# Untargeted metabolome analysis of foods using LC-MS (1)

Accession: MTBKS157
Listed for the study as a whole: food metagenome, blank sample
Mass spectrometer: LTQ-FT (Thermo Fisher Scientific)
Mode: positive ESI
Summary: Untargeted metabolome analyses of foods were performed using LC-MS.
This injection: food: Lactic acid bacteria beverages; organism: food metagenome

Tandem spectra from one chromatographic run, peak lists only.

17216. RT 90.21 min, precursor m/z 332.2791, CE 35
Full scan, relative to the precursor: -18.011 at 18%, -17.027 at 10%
140.8799, 14.60 | 169.0507, 17.42 | 185.0453, 38.18 | 203.0169, 29.59 | 219.9082, 10.88 | 257.0792, 19.59 | 279.1380, 77.69 | 290.8042, 16.70 | 314.3484, 100.00 | 315.2950, 26.03

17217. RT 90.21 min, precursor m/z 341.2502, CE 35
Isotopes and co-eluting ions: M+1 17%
301.2963, 4.06 | 307.2244, 8.50 | 325.3026, 100.00

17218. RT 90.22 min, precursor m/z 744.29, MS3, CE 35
225.1137, 32.74 | 247.8942, 100.00 | 313.4176, 51.07 | 416.9665, 36.04 | 446.4200, 52.15 | 507.1611, 43.12 | 551.3677, 44.80 | 567.8500, 47.09 | 595.3970, 94.82 | 683.7204, 74.76

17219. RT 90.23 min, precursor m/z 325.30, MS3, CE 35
108.9506, 6.29 | 156.9557, 11.41 | 168.9522, 6.37 | 184.8662, 14.55 | 207.3130, 9.67 | 223.2367, 9.46 | 241.3512, 14.70 | 247.1675, 16.49 | 289.3791, 5.72 | 307.3418, 100.00

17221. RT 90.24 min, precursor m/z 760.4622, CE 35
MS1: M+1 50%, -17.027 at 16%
253.1660, 4.30 | 353.3775, 4.60 | 400.2145, 9.66 | 415.9053, 4.53 | 418.2933, 4.69 | 638.3788, 8.69 | 640.1888, 14.56 | 700.4035, 5.67 | 743.2390, 25.39 | 744.2499, 100.00

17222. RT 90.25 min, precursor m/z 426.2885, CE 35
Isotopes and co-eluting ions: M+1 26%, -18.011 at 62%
281.2964, 57.18 | 339.2842, 14.05 | 352.8419, 45.73 | 359.0765, 16.60 | 367.4483, 16.10 | 376.8991, 15.56 | 385.4265, 100.00 | 391.4659, 26.54 | 408.1265, 95.26 | 408.9845, 18.13

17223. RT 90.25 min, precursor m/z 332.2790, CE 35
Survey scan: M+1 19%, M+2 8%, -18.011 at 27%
179.2015, 22.60 | 187.0963, 18.08 | 252.9990, 14.15 | 279.3268, 60.21 | 283.0312, 42.55 | 284.0479, 14.29 | 296.2109, 28.15 | 301.1804, 35.13 | 313.9220, 71.53 | 314.8026, 100.00

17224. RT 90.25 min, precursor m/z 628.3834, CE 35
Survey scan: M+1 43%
507.2924, 15.87 | 611.2957, 100.00

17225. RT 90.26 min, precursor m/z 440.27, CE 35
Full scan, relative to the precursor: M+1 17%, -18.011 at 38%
173.0349, 15.50 | 195.1530, 8.10 | 380.4489, 9.19 | 387.1988, 8.75 | 389.0362, 12.78 | 391.0464, 11.20 | 399.1641, 9.49 | 405.1748, 16.25 | 422.1744, 100.00 | 423.2185, 17.02

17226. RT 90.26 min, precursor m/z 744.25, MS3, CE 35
251.1985, 39.43 | 312.3158, 15.32 | 315.3033, 14.93 | 374.0008, 61.47 | 409.9258, 23.78 | 445.3162, 15.09 | 463.5938, 25.56 | 594.2325, 48.02 | 639.8189, 100.00 | 700.3605, 36.40

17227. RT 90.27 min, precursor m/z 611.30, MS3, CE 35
269.1210, 9.50 | 295.4090, 6.93 | 309.2493, 7.55 | 329.2284, 8.78 | 373.3186, 15.49 | 403.0156, 19.63 | 417.2908, 6.62 | 419.2951, 7.29 | 463.4304, 13.64 | 507.2376, 100.00

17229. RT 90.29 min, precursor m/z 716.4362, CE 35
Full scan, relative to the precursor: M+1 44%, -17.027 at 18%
373.4514, 8.52 | 551.2901, 6.45 | 595.3170, 10.23 | 699.3029, 100.00 | 700.2983, 65.04

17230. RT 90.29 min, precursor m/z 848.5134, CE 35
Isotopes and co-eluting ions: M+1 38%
295.3142, 4.78 | 373.2682, 6.29 | 551.2427, 4.35 | 680.7951, 9.85 | 727.1693, 13.44 | 787.3083, 9.01 | 794.2230, 4.08 | 829.5956, 4.42 | 831.2409, 100.00

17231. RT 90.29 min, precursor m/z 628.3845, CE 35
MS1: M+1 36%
507.3088, 7.94 | 611.2162, 100.00

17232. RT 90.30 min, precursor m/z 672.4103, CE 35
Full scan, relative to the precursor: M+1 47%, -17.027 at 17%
418.3110, 4.41 | 551.3155, 11.90 | 552.3926, 9.33 | 637.2286, 5.26 | 655.2447, 30.37 | 656.3311, 100.00

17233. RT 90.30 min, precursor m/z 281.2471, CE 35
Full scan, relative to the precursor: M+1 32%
183.0909, 4.45 | 205.2506, 4.11 | 211.1968, 4.41 | 225.1872, 8.80 | 239.2357, 14.05 | 245.2243, 30.54 | 263.1346, 100.00

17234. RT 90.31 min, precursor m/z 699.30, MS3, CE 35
225.1740, 23.56 | 265.1650, 8.14 | 309.1113, 12.96 | 373.3558, 15.92 | 417.2366, 15.30 | 463.4180, 9.41 | 505.1747, 17.66 | 595.2086, 100.00 | 611.3533, 7.31 | 681.1202, 13.71

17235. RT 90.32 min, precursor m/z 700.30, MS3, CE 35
207.0642, 10.17 | 373.1246, 18.64 | 401.2292, 16.27 | 444.9962, 8.34 | 551.0756, 8.42 | 593.2858, 7.75 | 595.1826, 100.00 | 596.1498, 8.15 | 655.5367, 9.85 | 656.1392, 10.72

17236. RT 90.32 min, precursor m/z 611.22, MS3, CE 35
223.1797, 6.11 | 225.0672, 7.73 | 295.2159, 7.69 | 373.3598, 9.75 | 403.4562, 5.28 | 416.7011, 4.79 | 507.2284, 100.00

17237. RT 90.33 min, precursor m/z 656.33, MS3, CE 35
201.2109, 14.97 | 226.2194, 12.63 | 236.2299, 10.24 | 252.2168, 13.06 | 312.2063, 8.98 | 374.4170, 14.26 | 464.3993, 11.88 | 551.2227, 45.78 | 552.3185, 100.00 | 612.0093, 13.15

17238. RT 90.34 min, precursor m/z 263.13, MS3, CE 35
80.5738, 14.32 | 111.2420, 8.41 | 123.0998, 11.04 | 135.0538, 6.70 | 137.0486, 13.46 | 164.9086, 14.72 | 189.2265, 17.25 | 205.1675, 13.48 | 221.1659, 20.30 | 245.4036, 100.00

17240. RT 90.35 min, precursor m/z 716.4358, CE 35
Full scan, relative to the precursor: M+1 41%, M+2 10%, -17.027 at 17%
373.2932, 5.88 | 416.9738, 4.62 | 595.2064, 15.03 | 699.3369, 100.00

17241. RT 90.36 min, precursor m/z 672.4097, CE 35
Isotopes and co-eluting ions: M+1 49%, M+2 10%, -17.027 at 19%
551.2997, 11.00 | 611.0266, 5.95 | 655.3203, 100.00

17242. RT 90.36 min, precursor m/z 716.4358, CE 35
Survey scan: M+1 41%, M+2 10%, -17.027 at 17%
339.2117, 5.50 | 595.3676, 13.20 | 596.3132, 13.13 | 681.0964, 5.42 | 699.3204, 100.00 | 700.3507, 40.77

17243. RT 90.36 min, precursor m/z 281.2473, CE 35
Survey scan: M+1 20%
197.1109, 6.06 | 205.1272, 4.54 | 211.0413, 9.24 | 221.2151, 5.94 | 225.1440, 5.89 | 245.2737, 29.00 | 263.2242, 100.00

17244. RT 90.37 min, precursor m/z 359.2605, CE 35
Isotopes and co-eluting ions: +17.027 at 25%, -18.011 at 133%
233.0451, 4.21 | 247.3068, 6.54 | 251.2779, 27.86 | 265.2739, 9.01 | 315.3591, 5.34 | 323.2890, 9.74 | 341.2488, 100.00

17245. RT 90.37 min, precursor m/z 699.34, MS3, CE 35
225.4411, 28.37 | 401.4410, 15.65 | 419.1464, 16.72 | 445.1868, 16.41 | 522.8356, 31.86 | 543.2335, 19.46 | 568.2446, 10.37 | 595.2373, 100.00 | 611.2203, 16.10 | 681.2870, 23.17

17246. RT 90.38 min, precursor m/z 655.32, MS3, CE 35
224.7249, 9.93 | 328.9465, 9.35 | 353.1677, 10.68 | 373.0970, 17.92 | 415.4191, 5.46 | 417.3266, 12.62 | 463.2338, 11.90 | 507.2418, 6.76 | 551.2796, 100.00 | 637.6404, 6.53

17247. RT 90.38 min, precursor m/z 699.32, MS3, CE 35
225.1547, 13.54 | 265.1772, 11.79 | 268.9738, 13.59 | 313.1293, 46.80 | 359.2993, 9.95 | 373.2536, 71.73 | 551.5123, 13.00 | 593.6252, 15.48 | 595.3386, 100.00 | 655.3382, 11.38

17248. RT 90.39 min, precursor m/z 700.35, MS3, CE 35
353.1500, 12.70 | 355.4045, 14.84 | 373.2735, 20.98 | 401.0833, 10.36 | 505.3268, 12.26 | 549.2932, 11.88 | 551.1880, 17.33 | 595.3088, 100.00 | 596.2759, 29.25 | 612.3647, 13.45

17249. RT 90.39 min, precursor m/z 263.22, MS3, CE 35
123.1474, 5.44 | 133.2906, 7.57 | 134.8775, 4.59 | 165.1040, 8.15 | 175.2110, 9.09 | 203.0051, 8.37 | 219.2917, 6.21 | 245.2845, 100.00

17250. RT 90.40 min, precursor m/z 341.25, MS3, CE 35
120.6401, 53.42 | 132.8874, 26.78 | 164.9110, 42.38 | 187.4707, 23.54 | 190.9669, 36.11 | 233.3293, 100.00 | 247.5219, 41.06 | 251.3708, 55.86 | 273.2845, 48.49 | 323.2623, 45.58

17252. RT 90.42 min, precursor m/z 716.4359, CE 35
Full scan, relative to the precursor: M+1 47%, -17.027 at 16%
373.2759, 7.14 | 507.3208, 5.06 | 594.7590, 4.92 | 595.5938, 7.81 | 699.2669, 100.00

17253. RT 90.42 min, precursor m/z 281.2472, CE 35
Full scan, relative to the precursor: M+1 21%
196.9840, 4.39 | 225.1135, 10.52 | 239.2053, 6.45 | 245.1775, 20.98 | 263.2628, 100.00

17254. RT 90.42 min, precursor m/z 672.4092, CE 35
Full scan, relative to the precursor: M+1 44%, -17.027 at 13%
373.2864, 4.12 | 551.2154, 14.76 | 655.3053, 100.00

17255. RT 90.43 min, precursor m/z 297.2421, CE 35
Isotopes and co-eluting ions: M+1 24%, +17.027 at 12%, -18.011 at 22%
179.1178, 4.83 | 196.9603, 6.77 | 203.0023, 7.20 | 221.2684, 4.26 | 225.0687, 4.48 | 237.2162, 7.75 | 239.1966, 19.29 | 261.0541, 10.03 | 279.2262, 100.00 | 280.2379, 5.15

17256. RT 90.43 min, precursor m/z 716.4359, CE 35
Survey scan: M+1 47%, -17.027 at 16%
595.3221, 8.07 | 596.3063, 4.20 | 655.7769, 5.19 | 699.2699, 100.00 | 700.3162, 38.65

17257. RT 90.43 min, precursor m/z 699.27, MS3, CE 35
238.9119, 20.78 | 297.0630, 42.58 | 341.0556, 31.35 | 373.4407, 43.99 | 399.2496, 15.47 | 401.1214, 44.09 | 551.1684, 17.37 | 595.2667, 100.00 | 611.3758, 34.16 | 655.0052, 15.42

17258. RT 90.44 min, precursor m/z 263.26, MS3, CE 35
135.2405, 5.28 | 165.0564, 5.44 | 217.2027, 5.79 | 245.2440, 100.00

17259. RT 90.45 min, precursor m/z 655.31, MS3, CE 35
225.4287, 10.80 | 295.1481, 11.18 | 313.4239, 8.75 | 323.1072, 9.56 | 373.3531, 19.76 | 463.3118, 12.12 | 473.1923, 9.00 | 551.2004, 100.00 | 611.2788, 11.15 | 637.3802, 18.74

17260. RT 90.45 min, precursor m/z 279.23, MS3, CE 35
108.4859, 17.68 | 133.0657, 15.61 | 149.0954, 19.29 | 168.9933, 39.48 | 203.1290, 27.34 | 221.2344, 51.51 | 235.2256, 19.27 | 237.1571, 31.45 | 243.2220, 29.69 | 261.2092, 100.00

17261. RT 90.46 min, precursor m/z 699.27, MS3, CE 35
225.1471, 15.84 | 256.4499, 10.38 | 271.2468, 10.49 | 295.2917, 26.17 | 313.3367, 20.40 | 357.0312, 27.32 | 373.0834, 42.58 | 417.1990, 21.04 | 595.3030, 100.00 | 655.3643, 10.97

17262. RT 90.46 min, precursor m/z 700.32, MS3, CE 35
266.2479, 39.62 | 280.0122, 24.43 | 295.0580, 26.73 | 313.1312, 45.02 | 316.1249, 81.35 | 373.2186, 87.30 | 383.2920, 29.88 | 401.9243, 47.90 | 595.2279, 100.00 | 655.9310, 43.04

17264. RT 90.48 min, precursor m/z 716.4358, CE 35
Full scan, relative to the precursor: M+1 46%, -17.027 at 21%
595.3231, 17.30 | 699.2260, 100.00

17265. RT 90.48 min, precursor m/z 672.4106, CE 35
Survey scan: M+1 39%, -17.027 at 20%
551.2280, 10.49 | 655.2166, 100.00

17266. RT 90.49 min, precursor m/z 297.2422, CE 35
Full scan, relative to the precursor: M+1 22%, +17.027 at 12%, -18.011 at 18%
196.8391, 5.48 | 219.1418, 4.33 | 237.2175, 8.17 | 239.1860, 11.50 | 241.1407, 9.07 | 243.1395, 8.03 | 261.3143, 7.08 | 279.1383, 100.00

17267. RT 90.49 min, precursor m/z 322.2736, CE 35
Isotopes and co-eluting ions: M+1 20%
179.1029, 10.99 | 263.1752, 9.41 | 266.7616, 13.15 | 269.1229, 7.82 | 279.8884, 7.54 | 280.9614, 10.23 | 287.3331, 9.48 | 302.3527, 8.94 | 304.3526, 100.00 | 305.2306, 28.76

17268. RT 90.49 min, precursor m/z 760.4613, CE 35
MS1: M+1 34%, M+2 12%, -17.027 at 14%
373.2245, 6.01 | 637.0041, 6.09 | 639.2708, 14.11 | 743.3490, 100.00

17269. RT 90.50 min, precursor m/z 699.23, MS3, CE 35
248.9968, 10.87 | 251.4034, 13.89 | 255.3698, 9.28 | 271.0017, 9.58 | 313.1219, 9.99 | 373.4045, 13.17 | 417.1179, 9.68 | 551.1132, 18.60 | 595.2854, 100.00 | 611.3951, 10.43

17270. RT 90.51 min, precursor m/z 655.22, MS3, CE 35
225.1932, 9.17 | 249.3321, 11.46 | 264.9552, 10.40 | 309.0696, 12.48 | 353.3478, 16.83 | 373.1259, 28.17 | 463.3386, 14.58 | 506.8910, 11.44 | 551.2824, 100.00 | 611.5757, 10.08

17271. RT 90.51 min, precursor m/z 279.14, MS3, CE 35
95.0865, 34.06 | 109.0439, 34.84 | 133.1979, 23.01 | 168.9594, 39.48 | 183.2314, 33.47 | 203.2001, 55.03 | 221.2078, 96.97 | 236.8752, 55.13 | 243.2653, 33.84 | 261.2052, 100.00

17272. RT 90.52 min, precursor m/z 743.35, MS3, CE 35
223.2871, 15.83 | 295.2977, 12.56 | 387.4225, 22.33 | 401.2527, 14.01 | 418.8745, 11.43 | 445.1037, 8.12 | 461.3710, 12.84 | 639.4556, 100.00 | 655.2690, 28.47 | 699.4455, 17.97

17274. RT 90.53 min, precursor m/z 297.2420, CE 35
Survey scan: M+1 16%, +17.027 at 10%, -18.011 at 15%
196.9855, 5.09 | 239.1503, 20.74 | 243.1422, 4.69 | 261.2483, 6.06 | 279.1660, 100.00

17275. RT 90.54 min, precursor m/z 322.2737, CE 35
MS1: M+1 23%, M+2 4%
122.9964, 35.72 | 163.9362, 35.40 | 197.0562, 43.77 | 230.9101, 75.29 | 234.2038, 39.53 | 238.2926, 43.41 | 247.3119, 44.48 | 266.2037, 51.37 | 281.1818, 81.01 | 291.1497, 100.00

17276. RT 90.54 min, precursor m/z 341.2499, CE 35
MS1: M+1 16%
143.0283, 4.61 | 186.9971, 4.52 | 323.3348, 100.00

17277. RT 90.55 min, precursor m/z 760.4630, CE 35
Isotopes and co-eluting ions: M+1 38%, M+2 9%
249.0999, 4.82 | 373.1704, 6.23 | 417.0121, 8.89 | 637.2717, 4.25 | 639.3616, 7.56 | 743.3264, 100.00

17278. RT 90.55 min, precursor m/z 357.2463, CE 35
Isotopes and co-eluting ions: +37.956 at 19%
247.1028, 7.41 | 265.2540, 12.05 | 315.3231, 4.40 | 341.2232, 100.00

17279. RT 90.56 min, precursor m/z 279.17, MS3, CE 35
121.0323, 20.79 | 133.0741, 22.17 | 168.9922, 23.54 | 183.0167, 36.11 | 203.2343, 42.16 | 221.2418, 42.14 | 233.2478, 20.73 | 237.2446, 32.08 | 243.1772, 28.66 | 261.1395, 100.00

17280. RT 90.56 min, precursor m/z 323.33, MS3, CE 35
143.1578, 9.53 | 151.0203, 11.71 | 163.2412, 10.22 | 169.0451, 47.61 | 183.1713, 22.90 | 191.2371, 13.40 | 197.0008, 11.10 | 245.1837, 20.43 | 247.3516, 38.31 | 305.3192, 100.00

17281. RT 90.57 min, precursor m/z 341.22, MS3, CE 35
145.0815, 46.12 | 172.9120, 38.87 | 187.0009, 27.00 | 200.9877, 50.98 | 229.1894, 32.98 | 233.1936, 97.56 | 247.2073, 77.88 | 251.2892, 90.53 | 299.5516, 71.48 | 323.2151, 100.00

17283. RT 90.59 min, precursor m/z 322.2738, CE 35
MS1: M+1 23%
177.0960, 36.99 | 219.9346, 18.91 | 245.2751, 64.45 | 262.2975, 39.97 | 263.7704, 76.46 | 281.1459, 100.00

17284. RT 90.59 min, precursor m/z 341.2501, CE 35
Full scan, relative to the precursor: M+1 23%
305.3426, 6.01 | 323.2969, 100.00

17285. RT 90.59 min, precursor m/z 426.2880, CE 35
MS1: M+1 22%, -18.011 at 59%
130.9789, 8.17 | 263.0992, 7.10 | 287.8558, 10.22 | 307.2709, 15.04 | 360.2852, 7.31 | 377.9577, 8.88 | 385.0996, 10.70 | 391.2849, 17.15 | 408.2686, 100.00 | 409.1963, 22.67

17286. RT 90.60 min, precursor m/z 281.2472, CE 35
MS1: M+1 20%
172.0487, 4.05 | 221.9235, 5.67 | 226.1127, 6.09 | 241.0349, 7.34 | 247.1774, 4.42 | 264.1478, 100.00

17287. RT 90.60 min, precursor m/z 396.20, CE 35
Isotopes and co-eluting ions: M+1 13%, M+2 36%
182.9270, 33.45 | 293.0638, 81.35 | 319.3751, 24.79 | 323.1739, 58.15 | 331.1085, 36.94 | 350.3834, 70.07 | 355.0692, 33.15 | 360.0413, 81.74 | 378.2538, 100.00 | 388.1763, 25.85

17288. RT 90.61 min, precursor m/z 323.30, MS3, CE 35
121.0390, 12.94 | 169.0158, 61.43 | 183.1781, 49.17 | 245.3109, 25.95 | 247.2327, 33.42 | 265.3082, 12.72 | 267.5372, 13.06 | 287.1967, 10.88 | 295.2090, 34.13 | 305.2834, 100.00

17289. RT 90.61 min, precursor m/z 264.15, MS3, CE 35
122.9447, 4.98 | 137.9356, 4.43 | 176.0196, 4.42 | 220.0648, 4.41 | 246.3147, 100.00

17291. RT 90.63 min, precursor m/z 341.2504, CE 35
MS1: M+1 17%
223.1425, 7.13 | 305.3079, 6.24 | 323.3537, 100.00

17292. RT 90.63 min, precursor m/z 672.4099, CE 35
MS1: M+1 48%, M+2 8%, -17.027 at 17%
551.2614, 5.92 | 552.3000, 6.88 | 655.2690, 61.13 | 656.3404, 100.00

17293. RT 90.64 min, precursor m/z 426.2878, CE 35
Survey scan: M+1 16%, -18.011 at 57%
170.9293, 15.09 | 335.0605, 10.71 | 357.2086, 10.97 | 360.1742, 8.65 | 382.4535, 8.15 | 395.1697, 11.04 | 407.2186, 14.77 | 408.2997, 100.00 | 409.4185, 20.87 | 411.1441, 14.51

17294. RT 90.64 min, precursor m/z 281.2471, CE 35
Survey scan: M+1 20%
226.2113, 4.04 | 239.9890, 5.09 | 246.1475, 25.32 | 264.1896, 100.00 | 265.1381, 4.22

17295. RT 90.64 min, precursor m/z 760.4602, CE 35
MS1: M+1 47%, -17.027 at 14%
477.3094, 5.25 | 549.3491, 4.36 | 637.2355, 7.39 | 639.3234, 18.24 | 655.8410, 7.82 | 743.2791, 100.00

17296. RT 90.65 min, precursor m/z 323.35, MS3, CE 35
143.0401, 19.86 | 151.0910, 20.62 | 165.0212, 21.79 | 169.0530, 60.50 | 182.9915, 86.43 | 197.2600, 24.13 | 205.1870, 20.06 | 245.2513, 68.95 | 287.4630, 23.55 | 305.4000, 100.00

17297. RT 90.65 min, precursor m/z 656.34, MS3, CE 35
226.3600, 28.25 | 251.4141, 26.05 | 313.3958, 52.44 | 358.4857, 100.00 | 447.4174, 37.18 | 507.5322, 25.73 | 534.4706, 21.72 | 551.2300, 81.98 | 552.3217, 87.30 | 612.6402, 23.43

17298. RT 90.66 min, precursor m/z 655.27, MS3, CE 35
225.0683, 13.11 | 269.1781, 17.16 | 313.2646, 5.97 | 341.3626, 5.11 | 369.3885, 7.33 | 373.2137, 24.18 | 462.9706, 24.21 | 517.8102, 5.02 | 551.2955, 100.00 | 637.4717, 5.74

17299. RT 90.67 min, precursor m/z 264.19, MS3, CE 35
95.9197, 4.78 | 150.1070, 6.22 | 162.6529, 4.48 | 190.0228, 7.62 | 246.2596, 100.00

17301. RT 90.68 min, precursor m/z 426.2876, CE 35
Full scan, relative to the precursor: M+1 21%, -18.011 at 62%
281.3380, 17.69 | 339.3141, 22.61 | 357.2412, 13.29 | 360.2711, 14.39 | 377.0414, 16.56 | 377.7584, 12.26 | 391.2497, 17.60 | 406.8120, 11.62 | 408.1993, 100.00 | 409.0818, 14.36

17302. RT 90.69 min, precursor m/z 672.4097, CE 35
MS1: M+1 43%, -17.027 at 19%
221.1760, 4.35 | 264.9695, 4.41 | 521.2791, 5.69 | 551.4052, 19.90 | 552.3680, 4.22 | 655.4299, 49.66 | 656.3173, 100.00 | 660.6974, 4.74

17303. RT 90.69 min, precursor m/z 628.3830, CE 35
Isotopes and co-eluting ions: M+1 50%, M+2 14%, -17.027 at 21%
507.1612, 10.10 | 611.2364, 100.00

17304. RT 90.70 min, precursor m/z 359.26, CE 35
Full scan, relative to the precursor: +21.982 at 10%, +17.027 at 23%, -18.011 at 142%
251.1717, 22.01 | 265.1882, 12.49 | 315.2757, 4.95 | 341.2453, 100.00

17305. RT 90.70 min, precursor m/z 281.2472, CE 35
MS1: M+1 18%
124.1479, 6.64 | 170.2173, 5.11 | 194.2108, 21.48 | 198.9167, 9.34 | 222.1064, 6.32 | 225.8892, 4.40 | 240.1593, 6.34 | 246.1149, 5.78 | 247.3125, 5.26 | 264.1946, 100.00

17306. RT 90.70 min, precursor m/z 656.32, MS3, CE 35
225.1436, 9.06 | 312.9722, 13.60 | 417.1628, 7.41 | 418.0841, 16.67 | 464.2505, 26.76 | 506.3052, 7.24 | 551.5966, 36.01 | 552.2056, 100.00 | 612.1675, 16.61 | 638.3450, 12.41

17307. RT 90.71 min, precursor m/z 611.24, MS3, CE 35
249.0635, 5.26 | 251.2014, 5.46 | 313.0223, 6.60 | 373.2095, 27.86 | 375.4482, 4.86 | 403.2944, 7.55 | 419.0446, 6.19 | 460.7770, 7.36 | 507.2790, 100.00 | 567.5035, 10.63

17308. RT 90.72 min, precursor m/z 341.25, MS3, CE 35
137.2109, 21.24 | 149.1793, 17.32 | 173.0759, 38.16 | 183.2897, 24.71 | 186.7828, 27.44 | 215.3204, 21.06 | 233.1934, 36.38 | 251.2656, 100.00 | 323.2862, 39.16 | 326.0422, 23.32

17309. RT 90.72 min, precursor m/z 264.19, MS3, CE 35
71.0168, 12.35 | 123.4079, 6.37 | 150.1059, 5.18 | 165.9134, 8.29 | 170.2724, 6.49 | 190.0886, 9.02 | 192.2155, 7.12 | 198.0680, 4.30 | 222.5047, 7.65 | 246.2640, 100.00

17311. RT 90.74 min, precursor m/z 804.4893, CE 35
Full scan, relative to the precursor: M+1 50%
601.2795, 8.83 | 617.7751, 10.14 | 683.2808, 30.59 | 702.6210, 6.58 | 786.4658, 14.72 | 787.2906, 100.00

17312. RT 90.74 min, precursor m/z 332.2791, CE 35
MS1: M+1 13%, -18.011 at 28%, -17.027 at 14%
99.8923, 10.05 | 173.0158, 16.22 | 182.9950, 10.14 | 219.1951, 25.54 | 227.1904, 21.26 | 237.1425, 22.20 | 283.0467, 63.62 | 296.3256, 25.54 | 297.1910, 13.35 | 315.2043, 100.00

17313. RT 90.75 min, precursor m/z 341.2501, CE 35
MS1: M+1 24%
301.1646, 5.83 | 307.2144, 8.01 | 325.3591, 100.00

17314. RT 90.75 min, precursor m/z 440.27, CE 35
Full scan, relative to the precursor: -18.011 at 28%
152.8728, 52.88 | 161.0421, 75.54 | 195.0100, 63.67 | 223.1618, 21.11 | 225.2425, 17.72 | 303.0842, 24.83 | 365.8478, 57.62 | 386.7875, 19.70 | 413.7917, 86.96 | 422.4397, 100.00

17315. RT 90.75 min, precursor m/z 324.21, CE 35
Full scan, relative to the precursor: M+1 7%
268.1869, 100.00

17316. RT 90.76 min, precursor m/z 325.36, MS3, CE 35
109.0406, 5.91 | 117.0407, 4.94 | 125.1624, 5.45 | 166.9617, 5.61 | 170.7652, 12.29 | 185.0949, 7.82 | 198.9185, 4.63 | 247.3470, 9.39 | 289.2803, 6.06 | 307.2543, 100.00

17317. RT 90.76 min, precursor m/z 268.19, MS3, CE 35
212.0258, 100.00 | 252.1375, 11.55

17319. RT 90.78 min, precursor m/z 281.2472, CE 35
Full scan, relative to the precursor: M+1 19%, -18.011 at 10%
139.0581, 4.06 | 171.0567, 4.71 | 183.0143, 4.86 | 185.1180, 4.35 | 197.0052, 6.23 | 210.9196, 7.04 | 225.2337, 4.29 | 239.3034, 4.33 | 245.2037, 20.28 | 263.1546, 100.00

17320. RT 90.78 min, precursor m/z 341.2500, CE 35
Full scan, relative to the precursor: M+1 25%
301.1682, 4.72 | 307.2108, 11.05 | 325.3678, 100.00

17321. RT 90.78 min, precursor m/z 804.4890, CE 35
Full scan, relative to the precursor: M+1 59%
264.8570, 6.41 | 308.9637, 6.99 | 417.1235, 8.82 | 613.6574, 4.09 | 655.5515, 5.62 | 683.6314, 5.95 | 743.4932, 4.95 | 786.2637, 5.45 | 787.3792, 100.00

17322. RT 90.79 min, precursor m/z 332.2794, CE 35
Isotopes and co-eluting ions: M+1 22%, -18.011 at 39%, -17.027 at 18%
201.1136, 50.73 | 227.2289, 29.30 | 246.2741, 43.63 | 248.1641, 29.81 | 259.8354, 47.05 | 261.1422, 29.57 | 283.1444, 85.30 | 296.9725, 69.04 | 300.9260, 50.20 | 314.8142, 100.00

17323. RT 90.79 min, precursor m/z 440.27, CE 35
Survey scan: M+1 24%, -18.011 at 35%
174.9832, 12.79 | 230.9495, 10.29 | 243.2312, 8.02 | 244.1974, 10.90 | 386.9814, 19.82 | 395.3410, 8.88 | 397.3521, 8.69 | 416.4770, 7.97 | 422.1256, 100.00 | 423.3011, 13.70

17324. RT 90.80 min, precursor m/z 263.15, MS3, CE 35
133.1076, 7.82 | 149.2230, 5.44 | 151.0034, 8.85 | 160.9438, 11.77 | 189.2230, 5.81 | 245.2175, 100.00

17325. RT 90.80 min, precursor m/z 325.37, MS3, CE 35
131.1740, 7.53 | 157.0142, 6.54 | 169.0831, 6.77 | 170.9133, 9.11 | 173.1209, 5.35 | 209.1421, 5.61 | 246.6508, 7.12 | 247.3289, 44.29 | 249.3571, 16.30 | 307.3562, 100.00

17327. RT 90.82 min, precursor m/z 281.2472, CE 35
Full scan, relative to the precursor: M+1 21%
169.0112, 4.43 | 183.0984, 4.44 | 197.1074, 4.39 | 210.9825, 4.62 | 221.1871, 5.48 | 225.0850, 6.10 | 239.1505, 7.06 | 245.2489, 23.80 | 263.1811, 100.00

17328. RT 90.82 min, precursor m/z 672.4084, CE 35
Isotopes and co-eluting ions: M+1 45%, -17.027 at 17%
551.3157, 16.38 | 655.2637, 100.00

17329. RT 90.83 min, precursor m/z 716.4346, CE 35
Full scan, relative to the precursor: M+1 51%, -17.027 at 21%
373.2195, 6.28 | 575.5254, 4.66 | 595.2632, 11.26 | 698.5300, 13.02 | 699.4083, 100.00

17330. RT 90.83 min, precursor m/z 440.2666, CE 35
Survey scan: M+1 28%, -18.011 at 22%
133.0263, 11.02 | 223.0815, 17.83 | 283.1796, 21.12 | 326.1010, 12.07 | 367.0508, 37.01 | 376.9064, 14.83 | 387.1122, 16.85 | 405.1649, 68.16 | 422.1063, 100.00 | 423.0185, 19.31

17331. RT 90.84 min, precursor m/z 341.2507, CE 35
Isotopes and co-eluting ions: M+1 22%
301.2543, 4.38 | 325.2796, 100.00

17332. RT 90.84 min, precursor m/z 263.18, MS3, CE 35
149.0501, 4.69 | 163.0740, 6.38 | 175.2754, 4.50 | 191.2328, 4.72 | 245.2755, 100.00

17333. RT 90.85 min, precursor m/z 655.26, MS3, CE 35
225.2684, 5.77 | 269.2242, 11.66 | 295.0143, 4.54 | 373.2720, 16.54 | 417.1730, 5.80 | 445.0021, 4.64 | 447.3833, 10.44 | 551.3098, 100.00 | 611.2609, 11.39 | 637.2997, 6.16

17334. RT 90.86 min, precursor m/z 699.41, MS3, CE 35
222.1419, 6.05 | 373.3329, 100.00 | 417.1562, 14.40 | 463.3859, 17.59 | 595.4091, 13.29 | 635.5742, 87.94

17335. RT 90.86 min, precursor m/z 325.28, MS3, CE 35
135.0599, 4.60 | 151.0182, 4.34 | 168.9442, 4.19 | 171.1001, 9.70 | 247.3223, 12.37 | 283.2610, 8.86 | 284.3692, 4.88 | 289.3496, 5.63 | 297.0624, 5.03 | 307.3152, 100.00

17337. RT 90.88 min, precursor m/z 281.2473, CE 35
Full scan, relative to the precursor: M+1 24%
175.0648, 4.15 | 183.0442, 4.90 | 196.9975, 5.53 | 210.9066, 4.98 | 221.2099, 5.38 | 239.2391, 7.22 | 263.1541, 100.00

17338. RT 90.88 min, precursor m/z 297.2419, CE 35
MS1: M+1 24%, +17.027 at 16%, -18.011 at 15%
237.2423, 6.49 | 239.1464, 15.89 | 243.1969, 4.11 | 261.1104, 6.88 | 279.1485, 100.00

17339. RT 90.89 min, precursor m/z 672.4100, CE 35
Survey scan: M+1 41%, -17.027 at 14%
551.3074, 14.50 | 655.2779, 100.00

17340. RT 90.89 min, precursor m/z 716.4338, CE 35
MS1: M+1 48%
373.1867, 4.55 | 593.0773, 4.72 | 595.2569, 15.11 | 699.2606, 100.00

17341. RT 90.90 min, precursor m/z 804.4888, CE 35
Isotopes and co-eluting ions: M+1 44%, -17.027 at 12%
279.1121, 6.76 | 339.2927, 5.62 | 373.0659, 5.96 | 575.1411, 5.32 | 683.4406, 34.42 | 699.3945, 6.30 | 704.8099, 7.93 | 743.3038, 12.72 | 786.6744, 21.24 | 787.4545, 100.00

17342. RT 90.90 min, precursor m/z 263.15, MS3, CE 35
110.9359, 6.20 | 135.0425, 6.03 | 144.7812, 8.11 | 146.9716, 5.23 | 177.3803, 4.65 | 220.9404, 4.05 | 245.2050, 100.00

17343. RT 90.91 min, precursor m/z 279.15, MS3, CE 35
97.0282, 14.15 | 109.0591, 20.04 | 135.1192, 17.21 | 169.2317, 43.09 | 183.0566, 19.40 | 187.1838, 13.38 | 203.0429, 16.55 | 221.1826, 33.54 | 243.1913, 52.69 | 261.1633, 100.00

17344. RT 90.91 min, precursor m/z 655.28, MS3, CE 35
265.4284, 9.84 | 269.4137, 18.25 | 313.0502, 32.23 | 315.3864, 17.30 | 373.1334, 40.58 | 375.1738, 13.11 | 461.0280, 8.70 | 463.2538, 8.15 | 551.1581, 100.00 | 636.9235, 18.66

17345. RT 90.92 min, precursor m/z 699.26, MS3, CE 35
225.1209, 4.13 | 359.4242, 8.98 | 439.0458, 22.36 | 489.1036, 46.78 | 524.7469, 7.84 | 551.0587, 5.04 | 595.1761, 100.00

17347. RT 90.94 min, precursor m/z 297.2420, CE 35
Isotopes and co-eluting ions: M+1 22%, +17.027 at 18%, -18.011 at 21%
197.0127, 4.40 | 237.2643, 6.28 | 239.0687, 9.56 | 261.0300, 7.45 | 279.2321, 100.00
